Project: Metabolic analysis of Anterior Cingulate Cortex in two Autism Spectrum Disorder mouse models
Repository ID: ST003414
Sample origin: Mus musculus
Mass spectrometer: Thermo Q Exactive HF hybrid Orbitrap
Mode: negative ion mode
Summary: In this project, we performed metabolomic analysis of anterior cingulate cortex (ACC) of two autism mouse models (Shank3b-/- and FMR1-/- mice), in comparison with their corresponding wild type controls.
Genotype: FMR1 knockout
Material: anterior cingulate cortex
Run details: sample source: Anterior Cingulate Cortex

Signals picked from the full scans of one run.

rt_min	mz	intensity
13.22	290.031	1.1e5
13.22	381.086	1.1e5
13.22	448.308	1.0e5
13.23	292.229	5.1e5
13.23	115.923	3.1e5
13.23	145.030	2.9e5
13.23	223.019	2.2e5
13.23	381.081	1.2e5
13.23	116.906	1.4e5
13.24	260.046	6.9e5
13.25	308.041	2.7e5
13.25	345.151	3.5e5
13.25	255.197	3.4e5
13.25	319.065	2.4e5
13.25	307.159	1.2e5
13.26	116.952	1.6e5
13.26	115.900	1.5e5
13.26	381.348	1.4e5
13.27	325.169	1.5e5
13.27	277.181	1.1e5
13.27	349.056	1.5e5
13.27	447.065	1.0e5
13.28	160.932	1.2e5
13.28	325.239	1.1e5
13.28	309.038	1.6e5
13.28	308.224	1.2e5
13.29	335.192	1.9e5
13.29	131.014	6.8e5
13.29	538.259	2.0e5
13.30	372.276	3.7e5
13.30	115.944	2.8e5
13.30	296.224	2.4e5
13.30	229.182	2.4e5
13.31	374.292	3.9e5
13.31	242.851	2.8e5
13.31	312.255	1.7e5
13.31	116.931	1.6e5
13.31	116.907	1.2e5
13.32	314.271	1.2e5
13.33	352.250	2.3e5
13.33	279.197	1.8e5
13.33	256.192	1.4e5
13.33	297.208	1.2e5
13.34	285.208	1.0e6
13.34	247.171	1.6e5
13.34	415.262	1.4e5
13.34	381.343	1.3e5
13.34	301.218	1.2e5
13.35	283.138	1.9e5
13.35	386.329	3.7e5
13.36	516.274	2.2e5
13.36	350.053	1.7e5
13.36	399.218	1.2e5
13.36	369.196	1.1e5
13.37	381.086	1.3e5
13.38	287.223	9.3e5
13.38	115.944	2.9e5
13.38	351.185	1.1e5
13.38	335.224	1.2e6
13.38	540.274	4.7e5
13.38	144.033	2.3e5
13.38	303.057	1.5e5
13.39	220.147	1.0e5
13.40	307.042	1.1e6
13.40	272.232	2.1e5
13.40	395.154	1.1e5
13.40	267.197	3.3e5
13.40	257.213	1.6e5
13.41	305.050	1.3e6
13.41	163.040	4.8e5
13.41	598.347	3.0e5
13.41	276.234	1.3e5
13.42	115.899	2.5e5
13.42	401.303	2.4e5
13.42	197.023	2.2e5
13.42	281.213	1.6e5
13.42	204.031	2.8e5
13.43	445.261	6.9e5
13.44	307.229	2.0e5
13.45	363.254	1.6e5
13.46	304.053	5.3e5
13.46	288.035	3.1e5
13.46	320.061	2.9e5
13.46	381.347	1.7e5
13.46	325.218	1.2e5
13.46	255.197	4.1e5
13.46	196.026	2.6e5
13.47	301.218	8.5e5
13.47	363.235	2.4e5
13.48	381.202	5.4e5
13.48	219.140	1.4e5
13.48	286.043	1.1e5
13.48	457.320	1.4e5
13.48	351.050	1.1e5
13.49	391.286	5.4e5
13.49	116.906	1.5e5
13.51	271.228	1.1e6
13.51	293.180	2.6e5
13.51	333.208	3.3e5
13.53	291.164	5.0e5
13.53	367.163	2.6e5
13.53	325.149	1.8e5
13.53	287.223	1.6e5
13.53	492.274	2.2e5
13.53	361.206	1.7e5
13.53	357.276	1.6e5
13.53	167.108	1.3e5
13.53	417.229	1.2e5
13.53	333.039	1.0e5
13.55	115.923	2.9e5
13.55	116.931	1.7e5
13.55	363.186	1.2e5
13.55	594.343	1.2e5
13.56	429.277	3.2e5
13.56	341.251	1.8e5
13.57	359.223	2.4e5
13.58	223.171	6.5e5
13.58	309.175	1.8e5
13.58	223.207	1.4e5
13.58	348.277	1.1e5
13.59	257.213	3.0e5
13.59	496.111	2.6e5
13.60	494.290	4.4e5
13.60	358.288	1.2e5
13.61	283.229	1.0e6
13.61	296.260	1.0e6
13.61	301.218	7.1e5
13.61	363.235	5.1e5
13.61	162.044	3.4e5
13.61	419.154	3.4e5
13.61	381.073	2.1e5
13.61	315.197	2.0e5
13.61	401.232	1.9e5
13.61	132.901	1.4e5
13.61	362.239	1.3e5
13.61	340.267	1.1e5
13.61	435.170	1.0e5
13.61	436.168	1.0e5
13.62	381.343	2.4e5
13.62	596.359	2.0e5
13.62	396.186	1.9e5
13.62	440.193	1.7e5
13.62	229.182	1.0e5
13.62	277.182	1.0e5
13.63	317.213	9.6e5
13.63	219.176	2.5e5
13.64	267.197	7.0e5
13.64	221.155	3.0e5
13.64	115.943	3.0e5
13.64	395.154	2.1e5
13.64	116.952	1.6e5
13.64	302.290	1.1e5
13.65	471.335	3.0e5
13.66	485.328	1.1e5
13.67	115.899	2.8e5
13.67	287.223	2.7e5
13.67	137.892	1.2e5
13.67	321.244	9.5e5
13.67	431.245	6.2e5
13.67	299.223	3.2e5
13.67	235.171	3.0e5
13.67	150.024	2.0e5
13.67	299.096	1.6e5
13.67	455.304	1.5e5
13.67	201.958	1.1e5
13.69	521.371	1.1e6
13.69	211.171	7.6e5
13.69	281.174	4.9e5
13.69	363.080	3.7e5
13.69	375.133	2.8e5
13.69	151.020	2.7e5
13.69	347.152	2.2e5
13.69	553.286	2.2e5
13.69	531.304	1.9e5
13.69	394.020	1.6e5
13.69	305.196	1.5e5
13.69	355.196	1.3e5
13.69	376.131	2.6e5
13.69	261.188	1.6e5
13.71	237.187	9.4e5
13.71	293.213	3.6e5
13.71	314.243	1.9e5
13.71	742.437	1.0e5
13.72	393.179	2.9e5
13.72	379.247	1.2e5
13.72	341.213	1.0e5
13.73	255.197	7.7e5
13.73	311.224	6.4e5
13.73	285.244	3.7e5
13.73	115.945	2.6e5
13.73	397.170	1.6e5
13.73	116.952	1.4e5
13.73	619.445	1.3e5
13.74	130.018	5.1e5
13.74	820.361	2.7e5
13.74	115.916	1.6e5
13.76	165.041	1.2e6
13.76	149.010	8.8e5
13.76	278.249	5.1e5
13.76	309.154	2.5e5
13.76	313.149	1.5e5
13.76	335.190	1.2e5
13.76	166.041	1.2e5
13.77	357.285	8.5e5
13.77	496.112	2.1e5
13.77	396.186	1.4e5
13.77	115.916	1.4e5
13.77	264.197	1.3e5
13.77	440.194	1.2e5
13.77	516.274	1.1e5
13.79	343.229	1.3e6
13.79	654.421	5.1e5
13.79	315.255	2.4e5
13.80	640.405	2.6e5
13.80	540.378	1.6e5
13.80	297.048	1.4e5
13.80	544.306	1.1e5
13.82	257.213	9.6e5
13.82	445.297	1.3e5
13.83	429.277	3.7e5
13.83	310.240	3.3e5
13.83	369.138	1.7e5
13.83	591.414	1.3e5
13.83	291.197	1.2e5
13.83	324.202	1.0e5
13.83	285.957	1.0e5
13.84	287.223	2.6e5
13.84	526.362	1.2e5
13.86	715.305	5.6e5
13.86	445.261	5.3e5
13.86	345.244	3.5e5
13.86	234.151	3.2e5
13.86	307.195	2.1e5
13.86	478.295	1.2e5
13.87	381.177	1.2e5
13.88	538.259	1.2e5
13.89	301.218	5.4e5
13.89	323.260	3.7e5
13.89	237.187	2.3e5
13.91	381.252	1.5e5
13.91	537.666	1.3e5
13.91	293.213	8.4e5
13.91	398.267	1.6e5
13.91	399.218	1.2e5
13.93	347.260	7.9e5
13.93	412.319	3.4e5
13.93	547.386	1.2e5
13.94	525.666	3.5e5
13.94	1419.524	2.2e5
13.94	517.355	2.1e5
13.94	1419.365	1.7e5
13.94	306.908	1.4e5
13.96	314.234	4.4e5
13.96	1064.021	3.1e5
13.96	945.573	2.2e5
13.96	1216.026	1.9e5
13.96	946.017	1.8e5
13.96	1063.897	1.7e5
13.96	1064.522	1.7e5
13.96	391.178	1.6e5
13.97	243.197	1.1e6
13.97	842.586	4.7e5
13.97	471.335	3.7e5
13.97	945.684	3.6e5
13.97	149.025	3.4e5
13.97	1216.452	2.1e5
13.97	1064.646	1.4e5
13.97	282.253	1.3e5
13.99	321.175	4.7e5
13.99	1064.147	3.7e5
13.99	945.796	3.3e5
13.99	381.341	3.2e5
13.99	1064.273	2.9e5
13.99	1216.312	2.6e5
13.99	1216.167	2.1e5
13.99	945.908	1.8e5
14.00	341.213	6.4e5
14.00	393.173	5.5e5
14.00	281.213	4.2e5
14.00	115.898	2.7e5
14.00	148.028	2.5e5
14.00	375.291	2.1e5
14.00	427.089	2.0e5
14.00	669.458	2.0e5
14.00	440.041	1.8e5
14.00	365.179	1.7e5
14.00	488.130	1.5e5
14.00	487.132	1.3e5
14.00	465.103	1.3e5
14.00	946.129	1.2e5
14.00	633.369	1.2e5
14.00	385.217	1.1e5
14.02	397.170	3.3e5
14.02	619.445	2.1e5
14.02	481.300	1.9e5
14.02	175.952	1.1e5
14.03	257.213	7.7e5
14.03	383.194	3.0e5
14.03	535.387	2.4e5
14.03	238.038	1.8e5
14.05	327.164	1.2e6
14.05	283.229	6.5e5
14.05	115.944	2.8e5
14.05	843.587	1.4e5
14.06	313.239	5.4e5
14.06	263.202	4.4e5
14.06	315.255	3.5e5
14.06	284.224	3.0e5
14.06	630.389	2.1e5
14.06	252.929	1.4e5
14.06	129.021	1.3e5
14.06	116.952	1.2e5
14.07	301.167	1.1e6
14.07	591.413	3.2e5
14.07	361.188	3.1e5
14.07	225.223	3.0e5
14.07	115.923	2.9e5
14.07	375.095	2.8e5
14.07	369.138	2.7e5
14.09	566.254	1.5e5
14.10	323.260	3.8e5
14.10	381.340	2.8e5
14.10	305.180	2.4e5
14.10	381.260	1.2e5
14.10	674.813	1.1e5
14.10	532.259	1.0e5
14.12	664.067	3.2e5
14.12	204.091	2.3e5
14.12	322.276	2.1e5
14.14	498.154	8.5e5
14.14	287.223	8.1e5
14.14	321.221	8.0e5
14.14	384.313	5.5e5
14.14	325.275	3.8e5
14.14	340.250	2.2e5
14.14	165.838	1.4e5
14.14	382.297	1.1e5
14.15	324.292	1.6e5
14.15	321.171	1.3e5
14.15	391.196	1.1e5
14.17	360.222	5.7e5
14.17	321.211	5.4e5
14.17	381.177	1.6e5
14.18	319.195	1.2e6
14.18	541.179	7.6e5
14.18	419.122	2.5e5
14.18	443.066	2.1e5
14.18	367.286	1.7e5
14.18	500.153	1.4e5
14.18	640.401	1.2e5
14.20	384.277	1.3e5
14.20	186.974	1.2e5
14.21	319.229	5.0e5
14.21	331.250	3.8e5
14.21	381.160	3.7e5
14.21	585.205	3.6e5
14.21	522.264	2.1e5
14.21	498.264	1.6e5
14.21	240.060	1.2e5
14.21	241.057	1.2e5
14.21	410.248	1.1e5
14.23	239.060	9.3e5
14.23	381.081	5.2e5
14.23	403.196	2.9e5
14.23	224.028	2.3e5
14.23	165.041	1.8e5
14.23	149.010	1.5e5
14.23	321.091	1.4e5
14.24	283.228	7.7e5
14.24	481.258	7.4e5
14.24	299.260	6.4e5
14.24	452.279	3.4e5
14.26	617.359	1.2e6
14.26	337.186	6.7e5
14.26	526.316	6.5e5
14.26	856.573	1.9e5
14.26	653.302	1.9e5
14.26	386.152	1.8e5
14.26	260.957	1.0e5
14.27	661.386	6.3e5
14.27	651.378	5.2e5
14.27	705.412	4.3e5
14.27	115.923	3.2e5
14.27	441.105	3.0e5
14.27	257.213	2.7e5
14.27	441.181	2.4e5
14.27	617.429	2.1e5
14.27	381.251	1.9e5
14.29	423.116	1.0e6
14.29	407.188	7.7e5
14.29	673.359	4.0e5
14.29	890.594	3.5e5
14.29	647.386	3.4e5
14.29	749.437	2.2e5
14.29	454.057	2.0e5
14.29	326.296	1.9e5
14.29	725.364	1.8e5
14.29	463.253	1.0e5
14.30	501.148	1.9e5
14.30	381.260	1.6e5
